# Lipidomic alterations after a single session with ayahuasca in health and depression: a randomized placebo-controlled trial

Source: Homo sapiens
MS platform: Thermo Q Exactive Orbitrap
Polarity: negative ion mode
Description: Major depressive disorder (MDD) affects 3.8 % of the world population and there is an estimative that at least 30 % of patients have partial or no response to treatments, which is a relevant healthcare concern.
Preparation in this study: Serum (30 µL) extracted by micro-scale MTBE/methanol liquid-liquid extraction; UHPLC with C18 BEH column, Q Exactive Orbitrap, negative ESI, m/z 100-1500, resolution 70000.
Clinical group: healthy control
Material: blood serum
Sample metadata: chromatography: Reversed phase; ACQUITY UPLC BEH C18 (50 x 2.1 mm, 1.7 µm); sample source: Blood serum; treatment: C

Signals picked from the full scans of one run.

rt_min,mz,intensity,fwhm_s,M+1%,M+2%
13.17,116.9286,4.4e5,62,-,-
13.17,332.9203,4.0e5,18,-,-
13.17,141.0111,3.9e5,13,-,-
13.17,380.0327,3.6e5,29,-,-
13.17,225.9946,2.9e5,17,-,-
13.17,340.9344,2.6e5,9,-,-
13.17,299.1132,2.5e5,9,-,-
13.17,309.2050,2.5e5,17,-,-
13.17,489.2705,1.9e5,10,-,-
13.17,546.2583,1.4e5,4,-,-
13.18,493.3387,3.8e5,21,-,-
13.18,338.9372,3.8e5,10,-,-
13.18,494.2242,2.2e5,17,-,-
13.18,457.2447,2.2e5,12,-,-
13.18,592.2804,2.1e5,14,-,-
13.18,461.2394,1.9e5,14,-,-
13.18,496.9265,1.8e5,10,-,-
13.18,325.3110,1.8e5,6,-,-
13.18,131.0350,1.7e5,5,-,-
13.19,334.9174,2.8e5,21,-,-
13.19,593.2765,2.7e5,16,-,-
13.19,257.0520,2.7e5,28,-,-
13.19,112.0768,2.4e5,61,-,-
13.19,361.2233,2.2e5,11,-,-
13.19,417.8978,1.9e5,10,-,-
13.21,359.9393,4.0e5,15,-,-
13.21,305.1759,3.0e5,17,-,-
13.21,479.3227,2.2e5,12,-,-
13.21,250.9173,2.0e5,18,-,-
13.21,135.0452,1.9e5,11,-,-
13.22,198.9756,4.6e5,16,-,-
13.22,365.9562,3.2e5,9,-,-
13.22,523.9452,2.0e5,7,-,-
13.23,390.0007,4.0e5,12,-,-
13.23,520.2808,4.0e5,19,-,-
13.23,441.9424,3.4e5,23,-,-
13.23,209.0672,3.4e5,31,-,-
13.23,414.9233,3.3e5,16,-,-
13.23,225.0381,3.3e5,7,-,-
13.23,416.9204,2.8e5,15,-,-
13.23,149.0094,2.4e5,14,-,-
13.23,282.9757,2.3e5,8,-,-
13.23,233.1031,2.3e5,6,-,-
13.23,241.0566,2.2e5,9,-,-
13.23,201.1497,2.1e5,6,-,-
13.23,194.9886,2.1e5,15,-,-
13.24,444.9847,4.1e5,10,-,-
13.24,615.3240,3.8e5,18,-,-
13.24,241.0698,3.5e5,13,-,-
13.24,187.0612,3.3e5,55,-,-
13.24,243.0874,3.1e5,26,-,-
13.24,307.9979,2.7e5,9,-,-
13.24,255.0489,2.7e5,10,-,-
13.24,127.0401,2.3e5,11,-,-
13.24,431.0297,2.1e5,7,-,-
13.24,271.1554,2.0e5,12,-,-
13.25,215.0097,3.0e5,24,-,-
13.25,378.0584,1.9e5,5,-,-
13.27,602.9738,4.4e5,14,-,-
13.27,443.0456,3.6e5,18,-,-
13.27,551.0324,3.3e5,9,-,-
13.27,364.9788,3.2e5,9,-,-
13.27,203.0093,2.7e5,15,-,-
13.27,522.9680,2.4e5,10,-,-
13.27,937.8975,2.4e5,9,-,-
13.27,357.9682,2.3e5,9,-,-
13.27,244.0439,1.9e5,5,-,-
13.27,368.0067,1.7e5,6,-,-
13.27,283.1184,1.7e5,11,-,-
13.28,373.0103,4.2e5,14,-,-
13.28,303.0397,3.2e5,11,-,-
13.28,159.9756,3.0e5,58,-,-
13.28,358.9460,2.8e5,14,-,-
13.28,250.9816,2.4e5,10,-,-
13.28,197.0821,2.3e5,13,-,-
13.28,473.2391,2.1e5,12,-,-
13.28,125.0608,2.1e5,6,-,-
13.28,385.0431,1.8e5,5,-,-
13.29,383.0142,4.0e5,9,-,-
13.29,402.9976,3.5e5,13,-,-
13.29,709.0214,2.7e5,12,-,-
13.29,297.0082,2.4e5,9,-,-
13.29,345.2284,2.4e5,4,-,-
13.29,785.0074,2.0e5,5,-,-
13.30,213.0769,3.4e5,100,-,-
13.30,140.9722,2.4e5,28,-,-
13.30,231.1237,2.2e5,9,-,-
13.30,433.2445,1.7e5,6,-,-
13.30,376.1960,1.5e5,8,-,-
13.31,483.0017,3.2e5,15,-,-
13.31,376.9541,3.1e5,13,-,-
13.31,314.9279,2.9e5,16,-,-
13.31,449.0978,2.5e5,9,-,-
13.31,623.9759,2.2e5,12,-,-
13.31,418.9689,2.1e5,15,-,-
13.31,150.0560,1.8e5,10,-,-
13.31,148.9701,1.7e5,3,-,-
13.32,318.9952,4.5e5,16,-,-
13.32,452.2940,4.3e5,14,-,-
13.32,208.9348,3.8e5,10,-,-
13.32,287.0447,3.7e5,27,-,-
13.32,546.0190,3.6e5,15,-,-
13.32,389.0766,3.6e5,29,-,-
13.32,169.0506,3.4e5,39,-,-
13.32,258.9842,3.4e5,47,-,-
13.32,547.9898,3.3e5,13,-,-
13.32,445.2437,2.9e5,13,-,-
13.32,155.1077,2.6e5,8,-,-
13.32,315.0400,1.9e5,12,-,-
13.32,598.9370,1.9e5,6,-,-
13.32,131.0713,1.8e5,6,-,-
13.34,209.0044,3.9e5,11,-,-
13.34,141.0615,2.9e5,16,-,-
13.34,251.0534,2.6e5,4,-,-
13.34,122.0612,2.6e5,9,-,-
13.34,451.9713,2.6e5,9,-,-
13.34,868.6051,2.5e5,6,-,-
13.34,340.9870,1.9e5,10,-,-
13.35,300.0805,4.5e5,21,-,-
13.35,516.9348,4.2e5,9,-,-
13.35,224.0233,3.2e5,16,-,-
13.35,286.0031,3.1e5,55,-,-
13.35,199.0612,3.1e5,16,-,-
13.35,264.1606,2.6e5,12,-,-
13.35,866.5906,2.5e5,14,-,-
13.35,328.8847,2.3e5,9,-,-
13.35,270.9751,2.3e5,10,-,-
13.35,301.0022,2.3e5,20,-,-
13.35,367.0292,2.1e5,9,-,-
13.36,424.9521,3.1e5,12,-,-
13.36,560.9883,2.3e5,15,-,-
13.36,225.1133,2.2e5,11,-,-
13.36,203.0926,1.9e5,6,-,-
13.36,692.9979,1.9e5,8,-,-
13.36,277.9361,1.8e5,5,-,-
13.36,642.9921,1.6e5,6,-,-
13.37,523.3307,3.7e5,10,-,-
13.37,125.0972,2.0e5,4,-,-
13.37,503.2861,1.9e5,8,-,-
13.38,178.9430,4.5e5,19,-,-
13.38,342.9490,3.8e5,13,-,-
13.38,193.9620,3.7e5,32,-,-
13.38,510.9179,2.9e5,9,-,-
13.38,510.9670,2.4e5,6,-,-
13.38,205.9620,2.3e5,16,-,-
13.38,410.8877,1.9e5,5,-,-
13.40,351.0159,3.5e5,9,-,-
13.40,519.0313,3.4e5,21,-,-
13.40,401.9992,3.1e5,16,-,-
13.40,183.0329,2.8e5,11,-,-
13.40,434.9807,2.6e5,6,-,-
13.40,399.2029,1.4e5,5,-,-
13.40,144.1111,1.4e5,3,-,-
13.41,688.9886,4.7e5,10,-,-
13.41,309.0318,4.6e5,27,-,-
13.41,541.9731,4.5e5,15,-,-
13.41,416.9738,4.4e5,20,-,-
13.41,613.0020,3.7e5,13,-,-
13.41,462.9690,3.2e5,10,-,-
13.41,433.0191,2.8e5,7,-,-
13.41,750.9104,2.7e5,10,-,-
13.41,232.9788,2.4e5,9,-,-
13.41,336.9516,1.9e5,6,-,-
13.41,448.0377,1.8e5,7,-,-
13.42,636.9753,3.0e5,11,-,-
13.42,385.0020,2.8e5,22,-,-
13.42,188.9719,2.8e5,14,-,-
13.42,617.9583,2.6e5,13,-,-
13.42,129.9758,2.6e5,15,-,-
13.42,819.5952,2.5e5,11,-,-
13.42,346.9963,2.4e5,13,-,-
13.42,220.9809,2.1e5,11,-,-
13.43,434.9478,4.3e5,14,-,-
13.43,592.9208,2.8e5,8,-,-
13.43,502.9878,2.7e5,10,-,-
13.43,380.0052,2.4e5,13,-,-
13.43,386.9832,2.0e5,4,-,-
13.43,159.0147,1.4e5,6,-,-
13.44,518.9656,4.6e5,11,-,-
13.44,748.9197,4.2e5,9,-,-
13.44,732.9449,3.9e5,9,-,-
13.44,498.9663,3.3e5,14,-,-
13.44,189.0074,3.1e5,13,-,-
13.44,678.9571,2.3e5,10,-,-
13.44,451.2115,1.5e5,4,-,-
13.46,610.9951,4.7e5,9,-,-
13.46,427.0022,4.6e5,9,-,-
13.46,345.0344,4.3e5,9,-,-
13.46,814.9440,4.0e5,12,-,-
13.46,552.9701,3.9e5,10,-,-
13.46,832.9126,3.5e5,13,-,-
13.46,618.9773,3.5e5,14,-,-
13.46,509.0049,3.5e5,12,-,-
13.46,492.9609,3.3e5,18,-,-
13.46,584.9911,3.1e5,5,-,-
13.46,785.0070,3.1e5,12,-,-
13.46,773.9765,2.7e5,16,-,-
13.46,256.9460,2.4e5,12,-,-
13.46,576.9501,2.1e5,6,-,-
13.46,195.9590,1.7e5,4,-,-
13.46,412.9373,1.5e5,4,-,-
13.47,472.9692,4.7e5,15,-,-
13.47,141.0119,3.8e5,21,-,-
13.47,738.9600,3.6e5,11,-,-
13.47,583.0291,3.2e5,8,-,-
13.47,276.9313,3.1e5,7,-,-
13.47,580.9696,3.0e5,14,-,-
13.47,206.9805,2.9e5,18,-,-
13.47,217.0756,2.7e5,12,-,-
13.47,375.1662,2.5e5,12,-,-
13.47,198.1134,2.1e5,12,-,-
13.47,454.9393,2.0e5,5,-,-
13.47,623.0045,1.5e5,5,-,-
13.48,554.9716,4.4e5,11,-,-
13.48,361.9896,3.7e5,14,-,-
13.48,575.9542,3.6e5,12,-,-
13.48,590.9388,3.5e5,4,-,-
13.48,162.0196,2.8e5,27,-,-
13.48,763.0127,2.8e5,12,-,-
13.48,422.9353,2.4e5,9,-,-
13.48,687.0268,2.1e5,4,-,-
13.48,459.2602,1.9e5,12,-,-
13.48,666.9949,1.5e5,5,-,-
13.49,363.0077,4.0e5,9,-,-
13.49,336.9664,3.5e5,17,-,-
13.49,189.9796,3.3e5,26,-,-
13.49,361.9796,2.7e5,10,-,-
13.49,450.1983,2.4e5,11,-,-
13.49,255.9490,2.2e5,11,-,-
13.49,838.9970,2.0e5,11,-,-
13.49,275.1505,2.0e5,9,-,-
13.50,264.9461,4.6e5,21,-,-
13.50,137.0273,4.2e5,4,-,-
13.50,234.9758,3.4e5,21,-,-
13.50,483.3098,2.5e5,7,-,-
13.50,353.1373,2.0e5,17,-,-
13.50,860.9932,1.9e5,15,-,-
13.52,622.0045,4.4e5,21,-,-
13.52,219.9990,3.6e5,22,-,-
13.52,157.0355,2.9e5,20,-,-
13.52,650.9413,2.4e5,4,-,-
13.52,503.0245,2.4e5,9,-,-
13.52,494.2242,2.3e5,5,-,-
13.52,630.9582,2.3e5,15,-,-
13.52,764.9747,2.3e5,7,-,-
13.52,536.2713,2.0e5,12,-,-
13.52,403.2336,1.7e5,16,-,-
13.52,155.1078,1.4e5,7,-,-
13.53,174.9924,4.3e5,28,-,-
13.53,188.0104,2.9e5,14,-,-
13.53,425.0404,2.8e5,17,-,-
13.53,421.0509,2.8e5,9,-,-
13.53,912.9191,2.5e5,7,-,-
13.53,461.2397,2.4e5,10,-,-
13.53,359.1713,2.3e5,6,-,-
13.53,375.2023,1.9e5,14,-,-
13.53,359.2078,1.9e5,12,-,-
13.53,417.2496,1.8e5,13,-,-
13.53,496.2398,1.7e5,5,-,-
13.53,615.3249,1.7e5,3,-,-
13.53,174.9546,1.5e5,14,-,-
13.54,220.0107,2.9e5,15,-,-
13.54,312.1721,2.3e5,13,-,-
13.54,343.1762,2.1e5,14,-,-
13.54,333.1555,2.0e5,15,-,-
13.54,259.1552,2.0e5,15,-,-
13.54,700.9811,1.6e5,9,-,-
13.55,221.9993,4.0e5,18,-,-
13.55,691.9735,2.6e5,9,-,-
13.55,502.0278,2.3e5,14,-,-
13.55,419.2289,1.8e5,12,-,-
13.55,478.2294,1.5e5,5,-,-
13.55,501.3069,1.4e5,6,-,-
13.55,419.2654,1.2e5,8,-,-
13.55,144.1110,1.2e5,7,-,-
13.57,347.1708,1.7e5,14,-,-
13.57,419.1922,1.1e5,8,-,-
13.58,145.0869,2.3e5,14,-,-
13.58,391.1977,1.9e5,5,-,-
13.58,409.1635,1.8e5,7,-,-
13.58,757.9981,1.4e5,4,-,-
13.58,457.2810,1.4e5,9,-,-
13.58,443.2284,1.4e5,4,-,-
13.58,493.3387,1.2e5,6,-,-
13.58,283.1915,1.1e5,8,-,-
13.58,236.9714,1.1e5,7,-,-
13.59,141.0110,3.1e5,8,-,-
13.59,202.9970,3.0e5,16,-,-
13.59,216.9858,3.0e5,10,-,-
13.59,217.1080,2.1e5,14,-,-
13.59,433.2079,2.0e5,10,-,-
13.59,503.2859,2.0e5,6,-,-
13.59,473.2387,1.7e5,9,-,-
13.59,371.1704,1.5e5,12,-,-
13.59,377.2182,1.3e5,9,-,-
13.59,357.1553,1.2e5,5,-,-
13.59,287.1503,9.9e4,6,-,-
13.60,389.1817,2.6e5,12,-,-
13.60,489.2704,2.4e5,12,-,-
13.60,285.1347,2.0e5,9,-,-
13.60,317.1969,1.9e5,10,-,-
13.60,301.1656,1.6e5,9,-,-
13.60,245.1030,1.5e5,8,-,-
13.60,429.2491,1.4e5,6,-,-
13.60,379.1973,1.2e5,6,-,-
13.61,319.0338,3.0e5,21,-,-
13.61,866.5914,1.7e5,9,-,-
13.61,127.8972,1.4e5,16,-,-
13.61,141.0624,1.4e5,16,-,-
13.61,403.2700,1.3e5,10,-,-
13.61,301.2019,1.2e5,5,-,-
13.61,141.0921,1.2e5,5,-,-
13.63,125.8998,2.7e5,12,-,-
13.63,213.1136,1.5e5,9,-,-
13.63,407.1839,1.2e5,4,-,-
13.64,542.9912,1.5e5,7,-,-
13.64,531.3167,1.3e5,7,-,-
13.64,365.1369,1.3e5,9,-,-
13.64,379.0549,1.2e5,11,-,-
13.64,168.9993,1.1e5,8,-,-
13.64,421.0511,1.1e5,4,-,-
13.65,141.0226,4.0e5,13,-,-
13.65,136.8630,3.5e5,17,-,-
13.65,429.2132,1.3e5,10,-,-
13.66,785.0075,1.8e5,4,-,-
13.66,301.1293,1.3e5,13,-,-
13.66,359.0840,1.2e5,10,-,-
13.66,383.9839,1.1e5,3,-,-
13.68,141.0112,3.2e5,7,-,-
13.68,366.0332,1.1e5,5,-,-
13.69,467.2878,9.3e4,7,-,-
13.69,525.0203,9.2e4,5,-,-
13.70,125.9001,2.4e5,10,-,-
13.70,198.1133,7.3e4,4,-,-
13.71,141.0114,3.6e5,10,-,-
13.71,209.0042,1.1e5,11,-,-
13.73,141.0123,2.6e5,6,-,-
13.73,171.0273,1.5e5,8,-,-
13.73,118.9695,1.4e5,5,-,-
13.74,174.0019,2.8e5,6,-,-
13.74,211.0976,8.7e4,9,-,-
13.75,247.0136,2.4e5,7,-,-
13.75,137.0356,7.0e4,5,-,-
13.76,358.9346,3.5e5,5,-,-
13.76,434.9199,2.8e5,4,-,-
13.76,516.9232,1.4e5,4,-,-
13.76,364.9508,1.0e5,5,-,-
13.77,352.9174,3.8e5,5,-,-
13.77,197.9631,2.1e5,6,-,-
13.77,178.9506,1.4e5,4,-,-
13.77,216.9093,9.1e4,4,-,-
13.77,197.1183,8.2e4,10,-,-
13.77,232.9980,7.8e4,7,-,-
13.77,260.9538,7.2e4,5,-,-
13.79,117.0193,3.1e5,7,-,-
13.79,282.9483,1.9e5,6,-,-
13.80,178.9631,2.2e5,8,-,-
13.80,140.9732,9.2e4,4,-,-
13.80,212.1290,8.0e4,11,-,-
13.80,201.1497,7.4e4,5,-,-
13.81,240.0589,8.3e4,10,-,-
13.81,229.1805,7.1e4,7,-,-
13.82,148.9701,2.0e5,10,-,-
13.82,125.9001,1.7e5,4,-,-
13.85,221.8004,8.2e4,10,-,-
13.85,225.7959,7.7e4,10,-,-
13.86,147.9629,1.1e5,10,-,-
13.87,203.0297,7.6e4,6,-,-
13.87,285.2708,7.6e4,10,-,-
13.90,399.2026,7.1e4,4,-,-
